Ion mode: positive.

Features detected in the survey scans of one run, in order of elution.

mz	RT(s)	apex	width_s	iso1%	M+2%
552.322	257	4.5e1	3	-	-
594.164	257	1.5e1	4	-	-
308.084	257	6.1e0	3	-	-
339.072	258	2.9e1	4	-	-
325.041	258	2.3e1	3	-	-
918.388	258	9.1e0	5	-	-
110.020	259	1.2e1	11	-	-
482.242	260	1.8e1	4	-	-
114.972	260	1.0e1	4	-	-
159.963	260	8.1e0	5	-	-
158.005	262	1.8e1	5	-	-
110.017	262	1.4e1	3	-	-
472.036	262	2.1e1	3	-	-
406.061	263	4.3e1	2	-	-
611.159	263	3.7e1	11	-	-
536.237	263	3.0e1	5	-	-
799.153	263	2.6e1	3	-	-
542.204	263	2.1e1	2	-	-
772.206	263	1.3e1	3	-	-
665.082	264	2.5e1	3	-	-
773.228	264	6.8e0	4	-	-
664.081	264	3.6e1	3	-	-
793.168	264	1.0e1	5	-	-
820.208	265	4.0e1	4	-	-
1465.303	265	2.8e1	2	-	-
421.063	265	2.5e1	3	64	-
340.050	265	2.1e1	4	-	-
657.164	265	1.2e1	3	-	-
842.142	265	2.9e1	4	-	-
681.101	266	2.2e1	4	-	-
139.974	266	6.1e0	5	-	-
130.969	266	2.8e1	9	-	-
612.172	267	1.1e1	5	-	-
110.019	267	1.5e1	13	-	-
611.168	268	3.1e1	5	-	-
201.015	269	1.5e1	3	-	-
114.972	270	1.3e1	4	-	-
484.261	270	1.0e1	3	-	-
597.189	271	1.5e1	5	-	-
172.001	271	7.5e0	4	-	-
653.151	271	3.3e1	4	-	-
201.010	272	1.7e1	4	-	-
139.962	272	8.1e0	5	-	-
279.172	272	4.3e1	3	-	-
128.954	273	3.3e1	15	-	-
155.005	274	3.4e1	17	-	-
772.696	274	6.1e0	3	-	-
130.968	274	3.2e1	24	-	-
789.208	274	1.0e1	5	-	-
302.213	275	2.3e1	3	-	-
128.951	276	3.2e1	3	-	-
158.005	276	1.8e1	13	-	-
114.974	276	1.1e1	6	-	-
581.150	277	3.5e1	3	-	-
142.962	277	1.1e1	7	-	-
481.231	277	9.1e0	3	-	-
356.235	277	1.3e1	3	-	-
370.247	278	2.6e1	3	-	-
110.021	278	9.0e0	3	-	-
185.986	279	1.4e1	6	-	-
554.228	279	1.1e1	2	-	-
171.149	279	8.1e0	4	-	-
137.064	279	2.6e1	4	-	-
625.171	280	1.8e1	6	-	-
100.509	282	1.0e1	17	-	-
790.158	282	6.1e0	4	-	-
102.012	283	6.6e0	6	-	-
754.278	283	1.2e1	3	-	-
139.966	283	1.1e1	4	-	-
735.906	284	1.2e1	4	-	-
130.011	284	6.1e0	4	-	-
117.940	285	9.1e0	3	-	-
322.069	285	2.1e1	4	-	-
102.093	286	2.5e1	42	-	-
169.980	286	8.3e0	4	-	-
595.168	287	4.3e1	4	-	-
155.003	287	2.5e1	12	-	-
626.295	287	1.4e1	5	-	-
126.960	287	5.1e0	3	-	-
154.998	288	2.9e1	4	-	-
128.956	289	3.2e1	3	-	-
595.176	289	4.2e1	5	-	-
207.069	289	2.5e1	3	-	-
758.347	289	2.5e1	4	-	-
201.011	290	1.7e1	10	-	-
112.015	290	1.5e1	4	-	-
578.155	290	1.0e1	4	-	-
165.059	290	2.4e1	4	-	-
185.986	290	1.7e1	3	-	-
1602.455	290	9.1e0	4	-	-
428.077	291	3.1e1	3	52	-
679.095	291	2.6e1	4	-	-
624.283	291	2.4e1	6	-	-
856.143	291	2.4e1	3	-	-
793.206	292	3.2e1	4	-	-
1263.345	292	2.4e1	3	-	-
914.134	293	1.1e1	3	-	-
479.115	293	9.1e0	4	-	-
625.194	294	1.6e1	5	-	-
578.053	294	1.6e1	2	-	-
